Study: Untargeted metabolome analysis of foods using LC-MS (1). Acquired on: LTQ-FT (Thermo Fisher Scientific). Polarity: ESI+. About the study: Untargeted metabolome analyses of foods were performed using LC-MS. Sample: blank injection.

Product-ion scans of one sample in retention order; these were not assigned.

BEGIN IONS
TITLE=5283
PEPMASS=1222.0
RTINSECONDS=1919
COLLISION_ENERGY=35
1222.2 45
1090.1 100
1070.4 7
990.1 28
978.2 11
891.5 25
890.0 3
879.4 4
878.8 16
857.9 4
846.3 2
778.1 11
646.0 20
425.2 3
END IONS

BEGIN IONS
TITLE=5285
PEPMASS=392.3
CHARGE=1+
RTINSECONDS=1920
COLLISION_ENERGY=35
374.1 10
364.1 7
280.0 100
261.9 15
259.9 26
222.8 10
198.3 35
175.2 15
168.0 54
166.8 22
149.8 32
149.0 67
END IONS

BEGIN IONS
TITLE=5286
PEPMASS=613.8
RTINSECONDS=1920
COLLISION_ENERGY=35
596.1 84
594.8 18
586.6 49
578.8 100
END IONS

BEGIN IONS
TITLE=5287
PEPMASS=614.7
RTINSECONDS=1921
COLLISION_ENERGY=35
591.9 25
561.9 53
423.1 100
END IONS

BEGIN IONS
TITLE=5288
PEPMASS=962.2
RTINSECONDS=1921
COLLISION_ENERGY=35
277.9 100
END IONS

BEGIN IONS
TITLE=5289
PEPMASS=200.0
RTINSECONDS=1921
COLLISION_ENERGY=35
158.9 100
144.1 1
139.1 3
125.0 3
122.0 3
115.8 7
110.0 9
84.1 10
82.9 2
79.9 2
END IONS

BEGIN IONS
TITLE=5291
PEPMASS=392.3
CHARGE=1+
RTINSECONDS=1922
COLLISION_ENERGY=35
373.9 10
346.9 11
334.1 10
311.2 16
280.2 23
279.1 48
276.1 8
261.7 50
261.0 8
260.1 16
167.9 21
167.0 52
150.0 55
149.0 100
END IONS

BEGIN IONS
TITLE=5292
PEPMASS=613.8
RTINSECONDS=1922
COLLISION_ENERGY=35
292.4 100
END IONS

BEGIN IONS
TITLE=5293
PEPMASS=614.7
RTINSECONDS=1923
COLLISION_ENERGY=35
323.1 100
END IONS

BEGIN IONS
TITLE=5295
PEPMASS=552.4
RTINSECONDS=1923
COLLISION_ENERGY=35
535.0 46
534.1 100
514.2 75
512.1 69
506.3 42
259.8 37
END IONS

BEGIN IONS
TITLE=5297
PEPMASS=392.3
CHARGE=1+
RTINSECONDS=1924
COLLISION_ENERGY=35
328.8 6
321.2 6
279.7 12
261.5 8
260.6 8
168.1 6
167.3 7
149.9 42
149.0 100
END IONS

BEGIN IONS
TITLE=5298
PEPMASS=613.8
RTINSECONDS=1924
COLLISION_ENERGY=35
595.6 70
500.8 100
359.1 64
220.7 88
END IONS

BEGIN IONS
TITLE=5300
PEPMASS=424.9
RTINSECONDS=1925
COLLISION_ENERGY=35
407.6 45
406.8 86
396.9 87
335.2 100
291.1 37
END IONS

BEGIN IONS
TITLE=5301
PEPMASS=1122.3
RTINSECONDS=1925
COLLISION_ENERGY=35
1122.0 68
991.1 32
989.9 100
970.2 12
899.3 2
891.3 4
889.9 11
878.4 37
778.1 3
774.1 8
677.8 5
668.2 6
646.2 5
END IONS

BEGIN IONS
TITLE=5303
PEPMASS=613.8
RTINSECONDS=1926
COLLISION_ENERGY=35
572.6 100
477.7 40
END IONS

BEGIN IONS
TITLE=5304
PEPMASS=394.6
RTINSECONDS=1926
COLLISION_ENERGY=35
377.1 21
359.0 100
349.4 70
156.0 56
END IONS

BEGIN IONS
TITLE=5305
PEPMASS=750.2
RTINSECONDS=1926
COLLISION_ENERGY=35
732.1 69
726.0 59
711.1 41
703.8 74
686.1 39
642.2 100
END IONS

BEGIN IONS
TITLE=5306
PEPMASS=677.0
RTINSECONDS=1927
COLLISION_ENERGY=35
540.8 100
END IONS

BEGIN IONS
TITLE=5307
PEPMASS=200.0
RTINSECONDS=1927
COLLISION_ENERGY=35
182.0 8
176.9 6
159.0 100
138.0 3
121.2 4
96.1 2
86.0 6
81.0 4
END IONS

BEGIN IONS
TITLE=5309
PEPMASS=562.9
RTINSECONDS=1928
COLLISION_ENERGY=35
517.0 100
309.4 75
END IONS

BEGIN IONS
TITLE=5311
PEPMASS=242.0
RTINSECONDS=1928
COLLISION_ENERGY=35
214.0 5
210.1 5
200.9 100
153.9 15
END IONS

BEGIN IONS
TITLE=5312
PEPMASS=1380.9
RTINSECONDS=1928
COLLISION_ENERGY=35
634.8 100
484.5 75
END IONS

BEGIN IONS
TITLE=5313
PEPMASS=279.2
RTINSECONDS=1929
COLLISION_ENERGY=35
237.9 8
204.6 100
167.0 22
160.9 3
98.9 3
END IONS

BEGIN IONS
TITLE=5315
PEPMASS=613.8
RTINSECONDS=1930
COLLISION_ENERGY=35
596.1 14
555.1 100
507.6 71
END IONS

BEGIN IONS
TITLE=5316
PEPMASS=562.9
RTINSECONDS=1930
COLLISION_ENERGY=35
467.0 100
459.6 93
END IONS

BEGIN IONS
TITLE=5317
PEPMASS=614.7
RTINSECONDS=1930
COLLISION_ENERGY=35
569.2 81
359.2 100
END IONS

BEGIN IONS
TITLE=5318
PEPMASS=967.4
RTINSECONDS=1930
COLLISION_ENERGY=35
948.8 97
840.7 33
305.7 100
END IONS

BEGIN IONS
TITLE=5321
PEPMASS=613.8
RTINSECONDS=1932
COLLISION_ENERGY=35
598.8 34
594.6 100
567.2 20
370.8 82
END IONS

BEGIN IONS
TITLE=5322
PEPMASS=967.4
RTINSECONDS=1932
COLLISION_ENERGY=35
903.1 100
750.0 86
END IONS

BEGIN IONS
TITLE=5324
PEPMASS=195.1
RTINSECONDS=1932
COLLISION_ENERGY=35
177.0 7
172.1 2
163.4 4
153.9 12
151.1 3
139.4 4
138.1 100
133.1 26
89.0 3
81.1 1
END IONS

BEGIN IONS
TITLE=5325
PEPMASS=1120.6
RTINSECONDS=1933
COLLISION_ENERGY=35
1064.7 58
990.2 92
975.9 100
END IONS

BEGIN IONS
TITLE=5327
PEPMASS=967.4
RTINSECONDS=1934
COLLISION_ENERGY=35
966.9 100
END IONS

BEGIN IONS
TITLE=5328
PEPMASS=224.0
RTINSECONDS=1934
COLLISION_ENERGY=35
207.1 80
206.1 39
200.7 59
188.2 21
183.0 99
182.4 100
178.2 24
164.9 21
59.3 14
END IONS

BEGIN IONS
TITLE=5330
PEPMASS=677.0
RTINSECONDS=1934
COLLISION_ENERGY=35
588.6 52
219.3 100
END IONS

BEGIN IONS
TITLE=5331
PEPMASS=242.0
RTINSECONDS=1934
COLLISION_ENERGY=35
234.4 7
227.2 6
224.1 6
210.2 21
200.7 100
196.0 4
137.9 11
END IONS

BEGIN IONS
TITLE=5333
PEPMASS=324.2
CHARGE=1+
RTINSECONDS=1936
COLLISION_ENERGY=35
268.2 100
212.1 3
END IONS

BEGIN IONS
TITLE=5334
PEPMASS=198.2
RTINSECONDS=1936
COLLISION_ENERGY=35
179.8 38
170.4 30
163.5 42
157.0 15
134.8 23
128.0 21
125.0 40
121.0 42
107.0 61
96.9 100
93.0 15
70.8 17
69.0 31
67.0 14
END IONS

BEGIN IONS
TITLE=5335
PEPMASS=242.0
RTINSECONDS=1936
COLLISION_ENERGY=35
224.4 2
223.3 11
206.2 7
200.9 100
198.1 7
195.8 2
169.0 8
135.1 3
END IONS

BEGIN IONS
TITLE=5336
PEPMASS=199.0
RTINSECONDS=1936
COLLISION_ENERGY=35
181.0 100
163.1 10
158.0 61
153.2 18
143.0 18
107.3 13
100.3 17
98.1 5
96.9 8
96.1 8
95.0 14
83.9 31
83.0 52
81.1 22
END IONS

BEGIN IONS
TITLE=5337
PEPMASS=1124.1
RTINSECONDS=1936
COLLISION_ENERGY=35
1124.1 37
753.3 100
697.9 18
605.2 48
338.2 19
END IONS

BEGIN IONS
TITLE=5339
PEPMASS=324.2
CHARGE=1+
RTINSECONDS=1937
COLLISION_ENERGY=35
279.2 2
268.2 100
212.1 4
END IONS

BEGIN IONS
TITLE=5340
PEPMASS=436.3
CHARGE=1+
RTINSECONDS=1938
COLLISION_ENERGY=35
419.2 10
408.7 2
391.7 2
390.9 100
390.3 5
376.3 6
364.2 4
260.9 1
END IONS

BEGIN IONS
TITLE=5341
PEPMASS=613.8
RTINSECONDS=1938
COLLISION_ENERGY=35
614.0 21
595.3 27
574.1 100
473.3 38
END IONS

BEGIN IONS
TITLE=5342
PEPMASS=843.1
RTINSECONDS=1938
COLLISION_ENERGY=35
824.7 100
784.7 97
END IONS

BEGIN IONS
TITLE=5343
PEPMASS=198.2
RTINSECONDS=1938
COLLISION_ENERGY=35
198.2 25
163.1 100
156.7 29
135.2 41
128.0 21
121.1 16
114.1 43
111.0 24
97.0 51
95.2 37
93.0 23
83.1 42
80.9 22
68.9 55
END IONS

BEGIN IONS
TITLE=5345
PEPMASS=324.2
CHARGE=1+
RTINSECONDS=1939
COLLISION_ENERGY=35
268.2 100
212.0 4
END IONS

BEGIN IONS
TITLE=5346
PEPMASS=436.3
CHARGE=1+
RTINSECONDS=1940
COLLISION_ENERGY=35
417.9 10
394.3 17
391.0 100
149.0 5
END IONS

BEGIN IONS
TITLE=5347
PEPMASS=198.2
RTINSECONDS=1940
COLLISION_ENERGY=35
179.9 91
157.0 30
156.3 24
141.9 25
139.2 36
138.0 32
128.0 30
110.9 25
107.2 31
97.0 100
94.9 26
92.9 29
83.0 60
69.0 50
END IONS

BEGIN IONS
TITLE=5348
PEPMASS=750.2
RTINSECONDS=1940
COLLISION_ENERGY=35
732.7 100
537.9 41
END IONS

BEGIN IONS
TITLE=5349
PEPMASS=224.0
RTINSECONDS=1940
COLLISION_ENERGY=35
208.0 4
207.1 26
205.9 16
201.0 30
193.1 4
182.9 100
179.6 5
177.9 29
170.5 4
124.9 5
END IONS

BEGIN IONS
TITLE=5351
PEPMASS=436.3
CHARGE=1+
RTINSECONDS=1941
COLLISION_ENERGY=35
436.4 8
405.1 5
391.0 100
376.0 7
308.1 2
END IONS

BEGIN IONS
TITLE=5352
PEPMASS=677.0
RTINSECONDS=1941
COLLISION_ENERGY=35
658.9 65
504.5 100
END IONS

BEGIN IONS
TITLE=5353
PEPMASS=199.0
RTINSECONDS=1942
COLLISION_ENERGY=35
181.2 36
158.0 100
153.9 38
152.8 22
134.9 14
129.1 20
109.0 21
108.0 25
96.9 22
95.2 16
83.0 34
80.9 14
70.1 21
69.1 29
END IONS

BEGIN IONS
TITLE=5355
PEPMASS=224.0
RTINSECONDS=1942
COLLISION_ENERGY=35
208.2 1
207.1 30
193.3 1
182.9 100
58.7 13
END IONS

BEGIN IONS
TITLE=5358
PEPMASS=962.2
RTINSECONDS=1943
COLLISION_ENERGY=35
920.9 100
END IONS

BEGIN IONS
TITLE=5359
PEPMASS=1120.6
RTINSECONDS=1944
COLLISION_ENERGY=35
1017.4 42
743.0 53
703.0 100
END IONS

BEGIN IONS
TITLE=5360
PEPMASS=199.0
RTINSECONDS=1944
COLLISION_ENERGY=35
181.1 38
175.9 13
163.1 26
158.1 100
156.4 16
154.0 13
128.2 9
121.2 14
111.1 19
107.1 26
98.0 11
94.9 12
82.6 22
68.9 17
END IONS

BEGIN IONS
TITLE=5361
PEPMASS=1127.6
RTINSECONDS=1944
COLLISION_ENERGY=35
1072.7 100
765.4 83
322.4 29
END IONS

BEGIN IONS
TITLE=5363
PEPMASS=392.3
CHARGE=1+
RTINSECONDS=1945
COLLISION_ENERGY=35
363.8 32
280.1 71
261.4 76
260.1 48
257.7 26
227.6 33
186.5 27
150.0 9
149.2 17
148.6 100
97.0 13
END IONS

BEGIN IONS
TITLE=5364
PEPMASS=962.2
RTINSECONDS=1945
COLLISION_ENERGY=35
413.9 100
END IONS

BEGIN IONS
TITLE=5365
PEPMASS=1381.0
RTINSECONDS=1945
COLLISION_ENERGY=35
657.3 100
END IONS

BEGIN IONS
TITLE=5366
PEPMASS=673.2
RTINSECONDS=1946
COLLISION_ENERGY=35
665.1 21
662.0 16
637.0 37
626.8 80
586.3 100
END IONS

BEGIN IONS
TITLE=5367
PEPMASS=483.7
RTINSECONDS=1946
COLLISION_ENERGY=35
468.3 51
467.1 14
465.1 100
441.9 46
440.0 38
437.9 11
428.8 20
398.0 73
343.2 29
233.1 25
229.2 71
END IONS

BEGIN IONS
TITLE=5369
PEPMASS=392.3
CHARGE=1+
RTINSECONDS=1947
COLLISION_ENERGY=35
374.8 13
363.7 11
347.1 15
280.1 39
279.2 26
278.5 19
261.8 17
256.7 7
166.9 100
150.0 58
149.0 69
END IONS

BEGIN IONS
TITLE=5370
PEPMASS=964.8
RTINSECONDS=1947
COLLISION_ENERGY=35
457.1 100
END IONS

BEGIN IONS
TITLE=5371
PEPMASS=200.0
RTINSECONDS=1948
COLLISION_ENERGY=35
187.9 5
182.3 5
181.4 4
176.9 3
158.9 100
130.1 2
129.2 4
122.0 2
111.0 3
97.0 8
94.0 1
85.9 4
80.3 1
END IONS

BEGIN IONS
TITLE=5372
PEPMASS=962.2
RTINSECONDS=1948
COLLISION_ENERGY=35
903.7 37
831.9 20
812.3 22
568.5 100
END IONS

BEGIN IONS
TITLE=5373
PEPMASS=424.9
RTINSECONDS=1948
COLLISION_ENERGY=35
425.0 34
408.2 28
407.4 24
406.6 65
389.4 39
383.3 100
367.7 23
322.1 34
310.3 42
229.5 26
END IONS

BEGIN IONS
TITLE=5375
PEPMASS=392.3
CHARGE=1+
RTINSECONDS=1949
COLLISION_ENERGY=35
384.0 10
351.2 11
333.3 18
279.9 41
278.8 7
261.5 13
258.3 6
167.1 69
150.1 15
149.0 100
144.4 4
END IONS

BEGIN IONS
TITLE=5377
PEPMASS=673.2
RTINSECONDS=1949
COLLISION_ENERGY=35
663.8 28
655.3 37
640.4 100
632.3 25
626.9 13
587.3 6
411.0 33
273.0 29
222.5 8
END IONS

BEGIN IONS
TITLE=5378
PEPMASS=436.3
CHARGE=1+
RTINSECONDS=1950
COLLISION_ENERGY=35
392.0 100
390.9 41
325.5 9
321.3 7
END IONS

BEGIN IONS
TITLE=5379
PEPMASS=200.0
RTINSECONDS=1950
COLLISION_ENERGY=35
183.7 4
181.3 1
171.9 3
158.9 100
112.9 1
110.9 5
98.2 1
84.1 1
70.0 1
END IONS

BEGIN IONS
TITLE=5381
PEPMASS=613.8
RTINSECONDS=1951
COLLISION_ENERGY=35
605.9 53
267.0 100
262.4 88
END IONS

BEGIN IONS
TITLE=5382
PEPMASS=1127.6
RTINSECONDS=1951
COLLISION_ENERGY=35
1115.3 100
END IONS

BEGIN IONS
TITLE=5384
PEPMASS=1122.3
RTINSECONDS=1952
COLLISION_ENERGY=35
1122.1 64
1108.4 25
1057.4 6
991.1 29
990.2 58
970.1 20
889.9 31
879.2 23
878.1 100
870.0 5
790.3 18
778.0 18
683.4 17
657.9 20
END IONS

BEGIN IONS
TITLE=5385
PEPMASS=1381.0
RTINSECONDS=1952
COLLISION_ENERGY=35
1091.7 100
END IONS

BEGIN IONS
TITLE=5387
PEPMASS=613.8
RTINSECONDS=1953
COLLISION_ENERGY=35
599.2 24
595.0 100
562.4 79
END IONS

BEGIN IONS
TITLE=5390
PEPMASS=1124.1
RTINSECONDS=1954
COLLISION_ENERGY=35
1105.7 10
1095.4 100
1085.5 16
992.2 24
END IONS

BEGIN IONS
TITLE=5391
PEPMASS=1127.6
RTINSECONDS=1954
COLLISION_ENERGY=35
1049.8 86
580.3 37
450.2 100
END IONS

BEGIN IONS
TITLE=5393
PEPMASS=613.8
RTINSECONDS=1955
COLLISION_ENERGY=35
568.2 29
563.3 100
END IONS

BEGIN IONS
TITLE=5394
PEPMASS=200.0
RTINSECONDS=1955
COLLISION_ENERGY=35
182.0 4
158.9 100
140.1 2
122.7 1
114.1 2
98.1 4
80.7 2
END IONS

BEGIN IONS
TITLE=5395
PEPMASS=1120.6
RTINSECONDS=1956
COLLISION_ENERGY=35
1102.3 100
990.2 98
852.1 72
END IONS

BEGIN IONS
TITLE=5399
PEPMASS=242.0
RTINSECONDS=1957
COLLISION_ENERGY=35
223.9 14
218.0 2
210.4 2
206.1 6
200.9 100
199.8 6
198.8 4
188.0 2
166.7 2
145.9 3
143.8 1
123.0 2
END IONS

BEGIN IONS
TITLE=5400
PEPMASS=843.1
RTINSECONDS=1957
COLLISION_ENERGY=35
542.0 100
END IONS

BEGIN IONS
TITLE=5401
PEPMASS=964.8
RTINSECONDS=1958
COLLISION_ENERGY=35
952.8 100
END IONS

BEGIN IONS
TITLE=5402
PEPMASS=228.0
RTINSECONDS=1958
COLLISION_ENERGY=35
216.9 8
209.9 7
209.2 2
200.2 1
187.0 100
153.1 2
130.0 4
102.1 2
END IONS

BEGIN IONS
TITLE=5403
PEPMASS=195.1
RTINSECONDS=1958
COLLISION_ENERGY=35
177.0 37
153.8 17
139.3 4
138.0 100
133.0 17
89.0 7
END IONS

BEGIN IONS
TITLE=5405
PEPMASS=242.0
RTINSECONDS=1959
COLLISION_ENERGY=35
225.0 6
224.1 14
220.6 3
218.9 3
214.2 2
201.0 100
200.4 4
175.2 2
167.1 6
154.0 5
96.1 8
87.9 5
END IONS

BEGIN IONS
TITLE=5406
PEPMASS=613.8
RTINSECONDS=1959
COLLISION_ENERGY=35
417.0 44
314.9 100
255.6 21
END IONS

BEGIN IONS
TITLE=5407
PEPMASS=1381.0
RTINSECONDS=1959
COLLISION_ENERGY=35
1362.4 100
800.3 28
END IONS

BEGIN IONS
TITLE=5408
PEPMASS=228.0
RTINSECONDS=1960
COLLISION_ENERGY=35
228.1 1
209.9 3
209.0 2
186.9 100
182.8 2
169.0 1
END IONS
